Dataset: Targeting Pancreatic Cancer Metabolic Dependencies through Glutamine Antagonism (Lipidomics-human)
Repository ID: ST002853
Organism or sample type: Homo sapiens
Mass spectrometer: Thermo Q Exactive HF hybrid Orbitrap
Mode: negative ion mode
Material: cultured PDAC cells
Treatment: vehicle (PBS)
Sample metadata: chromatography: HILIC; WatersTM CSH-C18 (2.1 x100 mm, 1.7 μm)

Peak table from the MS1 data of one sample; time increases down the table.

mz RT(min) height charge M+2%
206.9516 17.93 2.2e4 - -
121.5307 17.96 2.1e4 - -
90.9857 17.98 8.4e4 - -
114.9364 18.00 6.0e4 - -
114.9351 18.00 3.0e4 - -
211.9168 18.00 1.9e4 - -
140.9648 18.03 2.4e4 - -
121.5291 18.03 2.0e4 - -
119.9421 18.07 1.9e4 - -
118.9323 18.10 2.7e4 - -
121.5280 18.10 1.9e4 - -
154.9465 18.12 3.2e4 - -
121.4836 18.12 2.0e4 - -
154.9462 18.16 3.8e4 - -
121.4853 18.16 2.1e4 - -
121.5315 18.16 2.0e4 - -
90.9859 18.21 8.0e4 - -
150.9377 18.23 2.1e4 - -
77.7757 18.23 1.8e4 - -
121.5277 18.26 2.0e4 - -
125.8989 18.28 3.0e4 - -
77.7523 18.28 1.8e4 - -
114.9366 18.30 5.9e4 - -
90.9547 18.35 8.4e4 - -
222.9291 18.40 7.0e4 - -
114.9364 18.42 5.9e4 - -
94.9631 18.45 9.0e4 - -
112.9844 18.45 2.2e4 - -
121.4826 18.45 2.1e4 - -
90.9857 18.47 8.4e4 - -
112.0506 18.47 2.1e4 - -
91.0363 18.47 2.0e4 - -
77.7519 18.51 1.9e4 - -
121.5270 18.54 2.0e4 - -
188.9537 18.56 4.4e4 - -
150.9366 18.56 2.7e4 - -
77.7743 18.56 1.8e4 - -
90.9543 18.58 8.2e4 - -
114.9365 18.61 6.5e4 - -
90.9859 18.63 8.2e4 - -
211.9174 18.65 2.0e4 - -
90.9545 18.70 8.3e4 - -
121.4834 18.70 2.2e4 - -
121.5273 18.72 2.0e4 - -
112.9842 18.72 1.9e4 - -
125.8987 18.74 2.9e4 - -
90.9543 18.77 6.6e4 - -
232.8951 18.77 4.3e4 - -
77.9684 18.79 2.3e4 - -
90.9860 18.84 8.5e4 - -
282.8687 18.84 2.0e4 - -
152.9258 18.84 1.9e4 - -
154.9462 18.86 3.1e4 - -
119.9420 18.86 2.1e4 - -
94.9964 18.88 4.8e4 - -
121.4798 18.88 1.8e4 - -
114.9365 18.91 6.5e4 - -
152.9264 18.93 1.8e4 - -
91.0050 19.00 2.1e4 - -
128.0339 19.00 2.0e4 - -
94.9966 19.02 4.1e4 - -
125.8986 19.02 2.7e4 - -
121.4828 19.02 2.1e4 - -
121.5266 19.04 2.2e4 - -
121.4819 19.07 2.1e4 - -
90.9549 19.09 7.4e4 - -
107.9328 19.09 6.5e4 - -
188.9537 19.09 4.2e4 - -
121.4842 19.16 1.9e4 - -
94.9631 19.18 9.8e4 - -
117.9274 19.18 3.4e4 - -
112.9845 19.18 2.1e4 - -
77.7740 19.18 1.9e4 - -
154.9462 19.20 4.7e4 - -
121.5251 19.20 2.2e4 - -
121.4805 19.20 1.9e4 - -
91.0051 19.23 2.0e4 - -
157.1227 19.27 2.4e4 - -
95.9788 19.30 8.7e4 - -
195.9051 19.30 3.2e4 - -
118.9409 19.34 2.0e4 - -
90.9855 19.37 7.7e4 - -
94.9958 19.37 4.6e4 - -
112.0502 19.37 1.9e4 - -
121.5266 19.37 1.8e4 - -
154.9463 19.39 5.3e4 - -
125.8987 19.39 3.5e4 - -
121.4824 19.41 2.1e4 - -
195.9052 19.44 3.1e4 - -
91.0052 19.44 2.1e4 - -
90.9545 19.46 8.6e4 - -
90.9862 19.53 7.8e4 - -
90.9547 19.55 8.4e4 - -
114.9366 19.60 7.4e4 - -
121.5269 19.62 2.0e4 - -
112.9843 19.67 2.1e4 - -
121.5268 19.67 2.0e4 - -
90.9858 19.72 8.4e4 - -
154.9465 19.72 3.6e4 - -
121.4826 19.72 2.0e4 - -
125.8988 19.74 2.9e4 - -
195.9051 19.74 2.5e4 - -
121.4823 19.81 2.2e4 - -
90.9851 19.83 1.9e4 - -
180.9571 19.86 1.8e4 - -
150.9375 19.90 2.0e4 - -
121.5246 19.92 2.1e4 - -
93.0175 19.92 2.0e4 - -
90.9860 19.95 8.3e4 - -
94.9962 19.95 4.8e4 - -
114.9366 19.97 7.4e4 - -
196.9350 19.99 1.8e4 - -
90.9545 20.02 8.5e4 - -
77.7744 20.02 1.9e4 - -
206.9515 20.02 1.8e4 - -
154.9462 20.04 2.9e4 - -
121.4827 20.04 2.3e4 - -
121.5262 20.06 2.1e4 - -
90.9540 20.15 4.4e4 - -
112.9844 20.20 1.9e4 - -
125.8988 20.25 4.0e4 - -
196.9351 20.25 2.0e4 - -
214.9336 20.25 2.0e4 - -
94.9963 20.29 4.6e4 - -
173.1034 20.29 3.1e4 - -
188.9054 20.32 2.2e4 - -
121.4813 20.32 2.0e4 - -
112.0503 20.34 1.9e4 - -
94.9627 20.36 4.2e4 - -
125.8988 20.36 3.0e4 - -
91.0050 20.36 2.1e4 - -
90.9547 20.38 8.5e4 - -
114.9365 20.38 7.6e4 - -
119.9421 20.38 2.2e4 - -
121.5239 20.41 2.0e4 - -
138.0922 20.43 1.1e5 - -
173.1037 20.45 5.0e4 - -
239.0694 20.45 2.2e4 - -
140.9648 20.50 2.3e4 - -
121.4817 20.50 2.1e4 - -
94.9964 20.52 4.7e4 - -
154.9463 20.52 4.0e4 - -
114.9363 20.55 5.8e4 - -
112.0505 20.55 1.9e4 - -
121.5257 20.55 1.8e4 - -
77.7727 20.57 1.9e4 - -
77.7723 20.59 1.9e4 - -
90.9855 20.61 6.4e4 - -
94.9957 20.61 3.6e4 - -
121.5240 20.61 2.2e4 - -
121.4792 20.61 2.2e4 - -
195.9051 20.61 2.1e4 - -
121.5256 20.71 2.0e4 - -
90.9547 20.73 8.1e4 - -
91.0053 20.73 2.0e4 - -
211.9172 20.73 1.9e4 - -
78.9579 20.75 9.9e4 - -
150.9375 20.75 2.0e4 - -
94.9959 20.77 4.7e4 - -
91.0362 20.77 2.0e4 - -
112.0504 20.80 2.1e4 - -
114.9366 20.82 6.7e4 - -
112.9844 20.84 1.8e4 - -
77.7737 20.87 1.9e4 - -
90.9543 20.89 7.9e4 - -
94.9624 20.89 2.9e4 - -
121.5263 20.89 2.2e4 - -
77.7743 20.89 1.9e4 - -
90.9855 20.91 7.8e4 - -
125.8986 20.91 2.3e4 - -
91.0048 20.91 1.9e4 - -
114.9365 20.94 8.0e4 - -
121.4819 20.99 2.1e4 - -
121.4828 21.08 2.1e4 - -
77.7744 21.08 1.8e4 - -
143.9149 21.10 1.8e4 - -
94.9631 21.12 9.9e4 - -
91.0365 21.12 2.1e4 - -
90.9859 21.15 8.2e4 - -
154.9467 21.15 2.9e4 - -
125.8987 21.15 2.3e4 - -
117.9275 21.17 2.5e4 - -
157.1226 21.17 2.0e4 - -
121.4832 21.26 2.0e4 - -
121.5273 21.26 1.8e4 - -
125.8987 21.31 2.6e4 - -
180.9573 21.31 2.4e4 - -
188.9056 21.31 2.0e4 - -
121.4815 21.35 2.1e4 - -
77.7738 21.35 1.8e4 - -
121.5251 21.38 2.1e4 - -
90.9546 21.40 8.2e4 - -
211.9169 21.45 2.2e4 2 -
90.9862 21.49 7.7e4 - -
94.9960 21.49 4.7e4 - -
121.5278 21.49 2.0e4 - -
91.0368 21.49 1.9e4 - -
90.9858 21.54 8.6e4 - -
121.4821 21.56 1.9e4 - -
125.8989 21.58 2.5e4 - -
180.9570 21.58 2.0e4 - -
112.9843 21.61 1.9e4 - -
196.9347 21.63 2.4e4 - -
117.9274 21.63 2.2e4 - -
121.5236 21.63 2.0e4 - -
121.5251 21.68 2.1e4 - -
90.9545 21.72 8.6e4 - -
77.7737 21.75 1.9e4 - -
121.4814 21.77 2.1e4 - -
121.5265 21.77 2.0e4 - -
90.9549 21.79 7.4e4 - -
154.9465 21.79 2.7e4 - -
195.9052 21.79 1.9e4 - -
191.0192 21.82 3.0e4 - -
140.9648 21.82 2.7e4 - -
256.8897 21.84 1.1e5 - -
206.9516 21.84 2.0e4 - -
77.7513 21.84 1.9e4 - -
114.9366 21.91 8.0e4 - -
204.9315 21.91 1.9e4 - -
94.9959 21.93 4.5e4 - -
121.4810 21.95 2.1e4 - -
291.8677 22.00 2.8e4 - -
121.4791 22.00 2.0e4 - -
249.8830 22.02 3.6e4 - -
196.9349 22.02 2.8e4 - -
125.8987 22.02 2.0e4 - -
77.7727 22.09 1.8e4 - -
157.1229 22.14 1.9e4 - -
114.9365 22.16 7.8e4 - -
238.9067 22.16 3.9e4 - -
191.0191 22.18 2.5e4 - -
125.8987 22.18 2.0e4 - -
204.9310 22.21 2.9e4 - -
118.0078 22.21 1.8e4 - -
90.9855 22.23 5.7e4 - -
94.9957 22.23 4.2e4 - -
90.9545 22.26 8.6e4 - -
121.4821 22.26 2.1e4 - -
91.0052 22.26 1.9e4 - -
121.5258 22.26 1.8e4 - -
299.8563 22.28 1.9e4 - -
121.4800 22.33 2.1e4 - -
121.4789 22.37 2.0e4 - -
119.9423 22.37 1.8e4 - -
191.0190 22.39 2.9e4 - -
94.9963 22.42 4.6e4 - -
241.8942 22.42 2.6e4 - -
125.8987 22.42 2.6e4 - -
114.9366 22.44 7.8e4 - -
206.9516 22.49 2.0e4 - -
119.9421 22.49 1.9e4 - -
90.9859 22.51 8.7e4 - -
314.8800 22.51 2.1e4 - -
77.7722 22.51 1.8e4 - -
172.9696 22.53 1.8e4 - -
117.9275 22.58 2.7e4 - -
121.5238 22.60 2.1e4 - -
150.9376 22.60 1.9e4 - -
157.1218 22.65 1.9e4 - -
261.8904 22.67 2.2e4 - -
121.5255 22.69 2.1e4 - -
114.9365 22.72 7.3e4 - -
191.0190 22.78 2.3e4 - -
90.9854 22.81 4.0e4 - -
121.5230 22.81 2.2e4 - -
188.9053 22.83 1.9e4 - -
77.7720 22.83 1.8e4 - -
204.9316 22.86 2.0e4 - -
121.4794 22.97 2.0e4 - -
90.9861 23.04 8.6e4 - -
91.0368 23.04 1.9e4 - -
168.9601 23.06 2.0e4 - -
77.7726 23.06 1.8e4 - -
232.8952 23.09 6.5e4 - -
77.7499 23.11 1.8e4 - -
121.4795 23.13 2.1e4 - -
121.5244 23.13 2.0e4 - -
121.5256 23.15 2.1e4 - -
119.9420 23.15 2.0e4 - -
77.7734 23.18 1.8e4 - -
188.9537 23.25 5.0e4 - -
90.9546 23.27 8.5e4 - -
94.9966 23.27 2.7e4 - -
91.0052 23.27 2.0e4 - -
118.0077 23.27 1.9e4 - -
112.9844 23.27 1.9e4 - -
114.9365 23.29 7.7e4 - -
121.5262 23.32 2.2e4 - -
168.9606 23.32 2.1e4 - -
154.9583 23.32 1.8e4 - -
117.9277 23.34 1.8e4 - -
172.9695 23.39 2.1e4 - -
211.9173 23.39 1.8e4 - -
121.4830 23.41 2.1e4 - -
90.9857 23.45 8.2e4 - -
120.9710 23.45 4.4e4 - -
214.9328 23.45 2.0e4 - -
94.9631 23.48 8.9e4 - -
125.8988 23.48 2.6e4 - -
77.7738 23.53 1.8e4 - -
90.9860 23.57 8.4e4 - -
211.9169 23.57 2.4e4 1 -
302.8648 23.57 2.2e4 - -
90.9547 23.60 8.2e4 - -
244.9027 23.60 3.4e4 - -
280.9046 23.60 2.9e4 1 -
322.8612 23.60 2.6e4 - -
294.8762 23.60 2.6e4 - -
121.4808 23.62 2.0e4 - -
121.5246 23.62 1.9e4 - -
254.9254 23.66 2.0e4 - -
107.9330 23.69 4.6e4 - -
94.9966 23.69 3.7e4 - -
156.9065 23.71 2.0e4 - -
121.5256 23.73 2.1e4 - -
91.0050 23.73 2.1e4 - -
121.4817 23.76 2.1e4 - -
154.9586 23.76 2.0e4 - -
90.9543 23.78 8.0e4 - -
140.9647 23.78 3.5e4 - -
362.8535 23.78 2.8e4 - -
77.7740 23.78 1.9e4 - -
188.9381 23.80 1.9e4 - -
388.8329 23.83 2.2e4 - -
154.9464 23.85 2.1e4 - -
121.5251 23.85 2.0e4 - -
252.8915 23.90 4.5e4 - -
285.8771 23.90 2.9e4 - -
227.9147 23.90 1.9e4 - -
121.5268 23.92 2.1e4 - -
121.4824 23.92 2.0e4 - -
148.9607 23.94 8.6e4 - -
121.4797 23.94 2.1e4 - -
114.9365 23.96 8.0e4 - -
156.9073 23.99 6.1e4 1 23
264.8987 23.99 2.6e4 - -
125.8987 24.01 2.7e4 - -
296.8820 24.03 4.4e4 - -
90.9857 24.06 8.0e4 - -
118.9323 24.06 3.0e4 - -
121.4809 24.06 2.0e4 - -
121.5254 24.06 2.0e4 - -
114.9365 24.10 8.6e4 - -
90.9860 24.13 7.4e4 - -
94.9965 24.13 4.0e4 - -
91.0368 24.13 2.0e4 - -
148.9608 24.15 7.5e4 - -
77.7733 24.15 1.8e4 - -
121.4792 24.17 2.2e4 - -
121.4831 24.19 2.0e4 - -
77.7748 24.24 1.9e4 - -
90.9544 24.26 7.7e4 - -
121.4831 24.26 2.2e4 - -
168.9605 24.26 2.0e4 - -
327.8619 24.26 2.0e4 1 -
116.9333 24.29 8.0e4 - -
235.9037 24.29 6.5e4 - -
172.9697 24.29 2.2e4 - -
114.9365 24.31 8.8e4 - -
77.7523 24.31 1.8e4 - -
338.8587 24.33 2.5e4 - -
305.8732 24.36 2.9e4 - -
297.8844 24.36 2.2e4 - -
77.7751 24.36 1.9e4 - -
247.9112 24.38 3.3e4 - -
146.9644 24.38 3.1e4 - -
358.8551 24.38 2.1e4 - -
90.9544 24.40 7.8e4 - -
154.9460 24.40 2.6e4 - -
350.8669 24.40 1.9e4 - -
288.8859 24.43 8.4e4 - -
255.8999 24.43 6.4e4 - -
308.8819 24.43 5.9e4 - -
300.8928 24.45 2.8e4 2 -
90.9856 24.47 7.7e4 - -
361.8637 24.47 3.6e4 - -
353.8752 24.47 2.2e4 - -
447.8312 24.47 2.2e4 - -
406.8566 24.47 1.8e4 - -
114.9364 24.49 8.0e4 - -
146.9647 24.49 8.0e4 - -
341.8678 24.49 4.2e4 - -
112.9843 24.49 2.1e4 - -
90.9863 24.52 5.5e4 - -
94.9965 24.52 3.6e4 - -
91.0369 24.52 2.0e4 - -
90.9547 24.54 7.1e4 - -
94.9626 24.54 7.0e4 - -
414.8451 24.54 2.4e4 - -
520.8086 24.54 1.9e4 - -
94.9749 24.54 1.9e4 - -
467.8270 24.57 2.2e4 - -
96.9868 24.59 9.9e4 - -
459.8385 24.59 1.9e4 - -
90.9541 24.64 4.9e4 - -
576.7997 24.64 3.3e4 - -
121.5087 24.67 4.2e4 - -
156.9772 24.67 3.5e4 - -
125.8987 24.67 2.7e4 - -
